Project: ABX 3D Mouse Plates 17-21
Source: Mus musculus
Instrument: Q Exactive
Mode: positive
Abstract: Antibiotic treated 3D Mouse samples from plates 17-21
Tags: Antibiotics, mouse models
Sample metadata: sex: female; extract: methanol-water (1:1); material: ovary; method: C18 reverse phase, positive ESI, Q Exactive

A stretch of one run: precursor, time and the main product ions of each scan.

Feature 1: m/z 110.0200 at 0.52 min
VS (over 60%)	87.004
M (5 to 25%)	69.934,77.999,88.004,96.009
W (up to 5%)	70.942,72.937,86.007,90.948

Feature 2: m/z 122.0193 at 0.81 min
VS (over 60%)	122.019
M (5 to 25%)	72.937,97.008
W (up to 5%)	57.089,60.987,61.928,62.929,66.954,78.997,79.018,80.049,80.931,80.945,80.993,84.960,90.948,95.049,95.086,99.003,100.024,104.008,107.073,116.966,120.023

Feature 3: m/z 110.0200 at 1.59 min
VS (over 60%)	87.004
M (5 to 25%)	69.934,72.937,77.999,88.004,96.009
W (up to 5%)	90.948

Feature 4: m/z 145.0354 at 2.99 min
VS (over 60%)	122.019
M (5 to 25%)	84.960,97.008,118.065,121.966
W (up to 5%)	78.997,104.009

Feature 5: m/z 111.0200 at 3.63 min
VS (over 60%)	87.004,88.004
S (25 to 60%)	69.934,70.942,70.958,97.010
M (5 to 25%)	77.999,88.953,88.969,89.002
W (up to 5%)	55.018,55.055,55.935,98.007,98.925,106.963

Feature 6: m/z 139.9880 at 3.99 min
VS (over 60%)	116.972
S (25 to 60%)	74.097
M (5 to 25%)	56.965,57.935,98.961
W (up to 5%)	67.935,98.984,114.089,139.988

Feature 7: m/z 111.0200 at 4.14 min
VS (over 60%)	88.004
S (25 to 60%)	69.934,70.942,70.958,87.004,97.010
M (5 to 25%)	55.055,55.935,88.953,88.969,89.002,98.007
W (up to 5%)	55.018,67.055,77.999,83.049,93.070

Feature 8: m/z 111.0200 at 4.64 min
VS (over 60%)	88.004
S (25 to 60%)	70.958,87.004,97.010
M (5 to 25%)	55.055,55.935,69.934,70.942,88.953,88.969,89.002,96.009,98.007
W (up to 5%)	68.058,68.963,72.937,77.999

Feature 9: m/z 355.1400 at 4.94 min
VS (over 60%)	355.137
S (25 to 60%)	294.243
M (5 to 25%)	93.070,108.908,230.219,260.933,276.233,277.215,308.800
W (up to 5%)	94.962

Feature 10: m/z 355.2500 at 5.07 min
VS (over 60%)	294.242
S (25 to 60%)	295.245
M (5 to 25%)	81.028,87.050,127.989,206.246,232.083,276.232,287.852

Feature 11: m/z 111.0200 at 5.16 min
VS (over 60%)	87.004,88.004
S (25 to 60%)	70.958,97.010
M (5 to 25%)	55.935,69.934,70.942,77.999,88.952,88.969,89.002,96.009,98.007
W (up to 5%)	55.018,67.055,68.058,72.937,78.999,90.948

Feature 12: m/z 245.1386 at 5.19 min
VS (over 60%)	97.101,125.096
S (25 to 60%)	83.086,189.112,245.137
M (5 to 25%)	55.055,56.965,57.034,67.055,81.070,92.868,107.085,118.968,131.002,149.013,171.101,204.109,213.115,227.129,230.940,235.896

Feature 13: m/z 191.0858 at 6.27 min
VS (over 60%)	191.086
M (5 to 25%)	61.931,107.085

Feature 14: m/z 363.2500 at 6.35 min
VS (over 60%)	363.251
S (25 to 60%)	275.126
M (5 to 25%)	166.853,230.217,323.008

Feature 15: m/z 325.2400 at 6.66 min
VS (over 60%)	261.895
S (25 to 60%)	233.900
M (5 to 25%)	55.069,112.006,118.161,136.182,178.143,238.879,243.886,293.207

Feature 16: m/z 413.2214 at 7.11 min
VS (over 60%)	311.189
S (25 to 60%)	293.179
M (5 to 25%)	367.215
W (up to 5%)	79.032,312.752,379.738

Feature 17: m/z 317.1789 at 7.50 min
VS (over 60%)	317.178
W (up to 5%)	56.965,117.959,151.864,297.809

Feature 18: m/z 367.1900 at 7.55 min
VS (over 60%)	189.006,303.146,321.157
S (25 to 60%)	116.972,158.996,173.011,174.990,177.006
M (5 to 25%)	116.985,131.001,143.000,145.017,155.037,156.980,157.016,170.996,181.053,185.012,187.027,191.022,199.026,203.022,285.136,304.149,322.161,339.169,344.174
W (up to 5%)	169.053

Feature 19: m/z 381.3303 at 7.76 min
VS (over 60%)	381.330
M (5 to 25%)	129.047,145.043
W (up to 5%)	131.028,211.093,317.802,363.319,365.297

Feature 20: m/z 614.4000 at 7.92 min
VS (over 60%)	334.159
M (5 to 25%)	55.935,72.937,90.948,275.073,277.088,278.096,332.141,335.162
W (up to 5%)	54.972,57.992,65.919,71.929,94.121,107.895,134.010,147.868,165.971,360.433

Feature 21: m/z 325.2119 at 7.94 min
VS (over 60%)	261.895
S (25 to 60%)	233.900
M (5 to 25%)	115.965,116.972,186.199,215.890,238.879,243.884,279.905,325.210

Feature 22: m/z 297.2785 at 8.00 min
VS (over 60%)	233.900
M (5 to 25%)	115.964,210.883,228.893,251.911
W (up to 5%)	57.070,69.070,69.945,71.086,83.086,97.007,97.101,133.975,153.977

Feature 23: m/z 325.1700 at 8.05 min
VS (over 60%)	233.900,261.895
S (25 to 60%)	243.884
M (5 to 25%)	116.972,189.006,238.879,279.905
W (up to 5%)	75.883,92.112,127.012,127.854,203.023,210.885,256.890,277.236,278.853

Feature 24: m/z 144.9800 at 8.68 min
VS (over 60%)	121.966
M (5 to 25%)	62.930,103.956
W (up to 5%)	120.965,144.982

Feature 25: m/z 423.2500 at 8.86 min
VS (over 60%)	173.011,174.990,189.006,359.210
S (25 to 60%)	116.972,158.996,177.006,185.011,187.026,203.021,341.198,377.219
M (5 to 25%)	116.985,131.000,140.000,145.016,157.016,167.036,169.052,181.052,185.047,191.021,195.068,199.026,201.042,209.083,333.131,395.230

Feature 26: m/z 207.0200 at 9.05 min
VS (over 60%)	115.964
S (25 to 60%)	133.975
M (5 to 25%)	165.991,184.002
W (up to 5%)	113.964,116.972,156.991

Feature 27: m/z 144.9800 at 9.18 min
VS (over 60%)	121.966
M (5 to 25%)	62.929,103.956
W (up to 5%)	120.965,144.982

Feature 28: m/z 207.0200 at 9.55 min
VS (over 60%)	115.964
S (25 to 60%)	133.975
M (5 to 25%)	116.972,184.001
W (up to 5%)	113.964,165.991

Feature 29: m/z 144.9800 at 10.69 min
VS (over 60%)	121.966
M (5 to 25%)	62.930,103.956
W (up to 5%)	144.983

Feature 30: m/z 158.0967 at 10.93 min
VS (over 60%)	158.097
M (5 to 25%)	51.939,117.959,140.145

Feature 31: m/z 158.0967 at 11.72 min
VS (over 60%)	158.097
M (5 to 25%)	90.977,102.092,117.960
W (up to 5%)	52.048,76.933,135.971,135.982
